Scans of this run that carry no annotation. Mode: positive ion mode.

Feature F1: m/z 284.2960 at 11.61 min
Major | 284.293 224.205 115.080 240.281
Minor | 95.090 102.095 125.095 131.108 206.921 261.895 187.048 83.085 265.113 265.169 89.086 121.091 147.083 114.952 221.198 97.064 145.927 193.017 203.107 215.211 193.084 280.004 242.042 223.081 281.952 219.203 266.292 197.078

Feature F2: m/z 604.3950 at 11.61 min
Major | 177.129 263.164 207.102 121.064 601.458 601.293 163.079 601.408 233.190 602.343 175.095 486.516 602.495 228.994 110.106 163.104 298.977 147.081 205.098 277.193 319.152 209.114 602.411
Minor | 183.058 447.051 123.045 601.336 103.043 267.121 95.085 195.072 274.947 297.100 239.096 239.123 185.028

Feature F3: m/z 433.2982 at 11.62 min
Major | 433.301 393.298 194.997 199.008 307.153 431.337 431.252 109.099 417.412 381.098 187.152 223.122 339.208 377.289 214.992 323.035
Minor | 130.088 177.107 180.982 215.040 247.012 408.133 430.223 431.188 408.976 197.124 202.993 99.044 151.076 161.133 213.150 275.165 287.086 352.174 385.199 389.212

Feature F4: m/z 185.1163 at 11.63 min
Major | 185.115
Minor | 160.973 116.969 126.967 143.962 98.963 174.007 123.085 167.031 114.958 161.098 125.963 167.114 161.962 179.983 158.008 133.975 155.970 117.988 103.940 116.952 145.957 162.969 115.968 138.963 128.954 171.977 117.936 132.961

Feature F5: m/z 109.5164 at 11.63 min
Major | 87.005 96.011 97.010 88.006
Minor | 78.000 106.016 99.014 86.007 80.942 105.016 79.000 98.010 83.998 82.003 107.018 82.998

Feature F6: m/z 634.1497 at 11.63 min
Major | 634.147 374.107 373.103 631.460 358.069 631.489 631.323 209.025 299.087
Minor | 219.055 605.347 297.154 193.084 281.052 263.127 532.441 125.111 240.165 223.098 448.731 121.065 632.356 177.113 274.150 154.113 177.007 550.083 632.050 284.968 357.068 365.293 255.957 482.278 267.117 371.103

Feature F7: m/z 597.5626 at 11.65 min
Major | 597.563
Minor | 595.308 123.043 579.558 421.236 192.118 357.071 580.556 149.059 201.117 389.751 364.153 175.128 441.298 78.046 507.434 541.497 526.417 265.200 223.095 344.272 558.558 553.299 111.064 345.285 594.361 595.352 111.117 117.071 173.100 287.006 327.175 402.163 97.016 158.976 355.121

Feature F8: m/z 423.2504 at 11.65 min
Major | 359.207 377.223 375.215 341.197 421.212 378.215 379.219 151.149 176.988 173.014 395.229 156.981 374.222 297.127 185.014 131.000 421.178 189.003 369.244 399.189 170.991 384.236 128.963 251.087 393.229 164.081 289.135 337.155 365.095 322.149 360.217 191.001 225.147 135.928 150.068 195.064

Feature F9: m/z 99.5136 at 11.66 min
Major | 97.011 87.005 88.006 89.005 96.010 79.001
Minor | 93.999 98.010 93.005 79.999 82.067 83.998

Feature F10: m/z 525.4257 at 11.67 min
Major | 525.426 507.416 508.420 509.402 522.598
Minor | 271.135 255.134 137.012 522.310 523.604 523.320 439.315 510.418 523.409 242.947 523.366 133.089 331.302 296.333 311.255 511.397 153.006 225.103 171.041 363.240 184.045 479.226 181.085 169.051 251.134 269.105 449.329 245.965 466.250 507.337 272.077

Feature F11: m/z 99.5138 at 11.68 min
Major | 97.011 87.006 88.006 98.011
Minor | 77.999 96.010 83.047 84.943 89.006 90.951 80.944 79.073

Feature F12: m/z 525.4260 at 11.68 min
Major | 525.426 507.418
Minor | 508.418 522.593 509.405 331.306 271.131 439.312 523.330 137.008 523.257 522.316 121.014 123.044 510.398 190.930 244.968 523.600 421.242 166.939 523.475 297.329 440.327 213.055 493.390 511.424 198.063 522.903 268.301 380.282 169.027 522.432 523.389 77.008 189.024 215.960

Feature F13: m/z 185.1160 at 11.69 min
Major | 185.116 116.971
Minor | 117.983 133.977 161.972 143.960 114.960 126.969 140.996 175.988 95.086 118.975 126.070 143.942 121.963 102.946 116.949 123.081 127.980 131.977 166.122 179.985 119.976 164.116 115.957 134.974 90.974 124.915 155.974 160.963 148.962

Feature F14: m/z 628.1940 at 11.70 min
Major | 371.103 223.065 355.069 299.064 372.105 285.009 281.049 266.999 225.045 359.030 297.086 286.010
Minor | 373.096 445.123 356.073 224.064 357.068 207.034 267.999 250.970 446.120 208.035 137.010 227.041 282.053 283.033 429.095 248.990 226.049 287.008 298.081 268.980 301.062 191.003 300.059 209.015

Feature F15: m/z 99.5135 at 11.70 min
Major | 97.011 98.008 88.004 87.006 89.004 79.001 96.012 79.998
Minor | 92.951 83.997 78.001 75.026 93.054 93.955 88.072 88.037

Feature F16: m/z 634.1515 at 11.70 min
Major | 634.153 223.065 374.098 371.100
Minor | 373.100 283.042 225.065 358.071 225.049 448.112 631.334 181.083 301.063 303.237 270.981 97.066 393.200 372.104 224.064 359.074 298.089 393.299 631.451 237.107 269.002 355.068 299.065 241.101 375.119 470.321 209.135 356.071 357.063 375.092 631.382 268.119

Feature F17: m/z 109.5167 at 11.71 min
Major | 87.005 96.010 97.011 88.005 105.019 106.017 78.000
Minor | 98.014 99.016 89.005 99.948 82.997 79.001 98.950 84.000 101.055 80.940 87.032 104.020 86.965 81.999

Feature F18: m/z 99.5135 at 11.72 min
Major | 97.011 88.006 87.006 98.012 96.013
Minor | 89.005 78.998 93.004 79.998

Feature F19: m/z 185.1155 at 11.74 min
Major | 185.116 143.960
Minor | 115.965 125.095 116.972 161.974 132.969 109.069 177.961 163.978 142.162 142.930 85.949 121.970 127.981 143.921 127.109 152.991 117.984 156.975 119.964 114.958 157.972

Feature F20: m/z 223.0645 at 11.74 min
Major | 200.974 155.977 223.064 182.961 207.033 153.959 209.011 201.971 207.138 137.964 96.940 139.940
Minor | 125.968 135.082 189.125 192.069 81.034 190.999 84.941 206.047 162.932 181.953 174.996 208.032 141.936 133.963 169.958 171.013 138.973 159.949 164.037 139.923 178.964 189.020

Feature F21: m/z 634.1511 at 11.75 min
Major | 634.151 374.102 373.102 301.059 631.497
Minor | 225.059 357.080 375.095 268.997 632.352 149.051 632.448 431.093 223.068 356.071 570.412 631.289 300.061 227.046 299.062 358.071 433.013 448.132 267.117 287.008 302.062 631.381 123.043 191.069 197.041 207.032 298.170 595.366 91.057 334.157 569.409

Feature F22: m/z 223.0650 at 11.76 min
Major | 200.976 155.974 207.032 141.937 223.064 137.965 132.961 182.958 153.963 156.982 112.938 137.072
Minor | 174.099 96.933 123.080 140.952 194.994 141.957 138.972 143.001 159.976 95.085 139.923 162.918 198.976 119.002 190.999 180.975 188.984

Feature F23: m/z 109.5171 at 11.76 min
Major | 87.006 96.010 88.007 97.011 106.016 98.014 77.999
Minor | 79.002 80.941 95.013 86.007 99.013 87.047 86.983 77.002 82.997 86.971 98.943 107.022 89.003 98.961 82.938 90.989 90.904 100.934

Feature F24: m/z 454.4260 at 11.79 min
Major | 436.413 454.423 184.138 437.423 270.316 138.126 413.267 452.521 166.120
Minor | 309.173 268.303 319.306 251.123 179.108 137.097 165.058 271.319 408.418 107.091 125.065 296.164 395.392 111.004 452.188 267.119 449.335 85.104 409.211 121.015 87.044 123.041 198.218 235.166 276.171 293.167 325.158

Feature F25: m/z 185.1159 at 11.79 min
Major | 185.116
Minor | 117.980 143.961 161.976 127.151 141.052 91.943 116.972 115.959 179.987 139.989 114.958 127.113 181.006 97.067 116.951 142.978 137.966 140.998 150.029 127.973 148.979 157.972 128.062 122.915 129.960 76.934 141.938 149.138 139.108 95.084 118.950

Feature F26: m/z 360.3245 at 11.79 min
Major | 360.323
Minor | 133.105 109.101 149.007 110.111 193.862 301.102 243.124 339.111 153.050 135.081 237.007 135.115 265.142 181.089 227.146 292.687 338.110 81.066 326.077 266.076 319.013 325.149 111.116 137.058 255.020 274.001 325.030 95.086 128.033 316.271 318.186 352.121 255.127 345.201 215.080

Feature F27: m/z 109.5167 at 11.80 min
Major | 87.006 96.011 97.011 88.006 106.016 98.018 80.942
Minor | 77.999 98.953 98.038 99.015 82.998 93.005 105.015 86.007 83.999 100.009 107.019 95.014 79.001 81.043

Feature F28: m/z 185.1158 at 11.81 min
Major | 185.115 143.959
Minor | 115.961 116.974 160.946 85.941 161.972 179.984 121.965 128.101 168.936 163.028 126.969 145.962 171.901 114.956 117.978 141.984 143.070 153.998 144.057 162.969 163.114 152.969 155.948 111.983 139.992 119.973 122.918 142.920

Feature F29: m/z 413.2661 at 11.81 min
Major | 413.269 411.192
Minor | 396.415 267.121 398.304 217.038 411.230 267.155 123.039 232.132 301.138 411.333 277.934 395.270 135.118 377.103 137.057 165.051 169.126 237.287 305.951 411.161 178.911 80.949 123.122 146.026 252.983 331.194 388.833 195.061 252.947 258.067 271.116 164.997 166.831 183.103

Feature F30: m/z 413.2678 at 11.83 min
Major | 413.263
Minor | 411.159 411.224 411.335 137.059 301.139 411.443 149.099 179.116 291.002 411.282 315.197 123.091 160.996 362.094 351.165 184.212 255.052 365.122 115.079 175.116 347.295 321.317 330.226 335.283 119.087 255.121 261.187 397.276 325.164 399.131 410.471 97.066 121.104 181.083 191.036

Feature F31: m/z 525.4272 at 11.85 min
Major | 525.428 507.417 508.419 509.396
Minor | 522.598 510.400 423.319 439.313 271.129 171.043 171.009 522.310 137.006 523.608 184.051 185.021 366.780 523.294 209.116 281.151 394.264 129.056 508.482 523.394 217.125 523.511 149.062 157.085 190.901 125.132 293.163 186.943 239.074 183.136 505.426 193.086

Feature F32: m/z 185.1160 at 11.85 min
Major | 185.117 114.957 143.962 116.971
Minor | 116.955 119.975 157.979 179.980 117.980 139.987 141.959 163.967 114.064 134.961 144.970 140.115 136.956 161.925 166.987 178.990 127.973 152.086 167.092 100.971 145.097 115.966 181.128 116.936 75.026 145.928

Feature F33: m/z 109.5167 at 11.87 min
Major | 87.004 96.011 97.011 88.006 79.001 80.941 106.015 98.013 78.000 83.997 95.033
Minor | 96.966 86.969 82.000 89.862 102.959 90.935 77.003 97.959 98.949 105.015 98.960

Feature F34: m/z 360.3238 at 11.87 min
Major | 360.324
Minor | 339.989 250.130 99.046 318.163 167.111 171.101 251.091 214.114 205.021 217.867 231.059 165.164 205.991 358.193 197.054 317.137 325.049 166.086 186.027 358.151 172.009 182.995 264.942 189.027 189.164 296.296 264.005 283.225 298.977 327.226 175.009 209.078 259.051 227.049

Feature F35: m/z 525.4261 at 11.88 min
Major | 525.427 507.417 508.428 509.405
Minor | 522.594 271.131 523.603 171.014 510.409 522.299 121.013 523.267 511.398 272.133 439.317 169.021 507.372 97.068 440.319 253.101 506.138 432.407 185.115 440.288 523.319 522.453 292.133 505.204 157.089 203.032 436.286 283.134 115.084 485.309 186.123 309.124

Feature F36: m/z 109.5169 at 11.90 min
Major | 87.006 97.011 88.006 96.010 106.016 77.999 79.002 86.006 107.019 80.940 98.016
Minor | 95.011 98.000 82.939 98.955 97.101

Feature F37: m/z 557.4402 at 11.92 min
Major | 557.441
Minor | 371.096 554.426 123.046 211.092 412.443 555.419 485.815 237.110 272.239 178.094 194.089 267.083 299.062 109.066 85.103 185.117 123.084 237.141 330.032 128.152 499.309 191.973 241.039 176.980 223.128 481.271 484.449 101.062 163.150 555.312 167.068 187.104 314.156 554.306 123.958

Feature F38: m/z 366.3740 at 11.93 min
Major | 366.372 123.042 349.345 95.087 135.117 111.117 177.092 97.068 332.343 151.151 144.075 153.131 81.070
Minor | 80.949 109.102 163.146 364.233 175.135 255.015 267.127 280.084 146.111 350.360 89.054 162.104 326.312 205.123 234.010 109.026 248.988 309.173 322.209 209.080 323.738 138.057 279.153

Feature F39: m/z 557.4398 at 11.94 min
Major | 557.442
Minor | 225.044 555.287 554.428 521.285 109.102 553.877 239.180 263.056 170.994 129.951 537.373 299.065 456.220 143.177 206.116 417.134 283.262 149.130 285.013 177.112 232.128 500.474 213.078 323.234 393.301 133.084 137.062 530.244 253.102 403.226 123.080 167.037 228.028 253.151 205.121

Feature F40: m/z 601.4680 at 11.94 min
Major | 601.468 177.127 207.105
Minor | 599.452 294.189 599.344 297.129 265.141 213.002 475.238 133.085 263.164 411.198 531.330 126.100 599.420 183.102 234.982 321.174 199.100 584.200 599.078 205.082 559.391 99.118 129.091 210.990 230.152 127.074 153.093 197.076 271.126 297.009 184.035 373.315 291.214

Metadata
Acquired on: maXis 4G
Sample: run type: blank
Data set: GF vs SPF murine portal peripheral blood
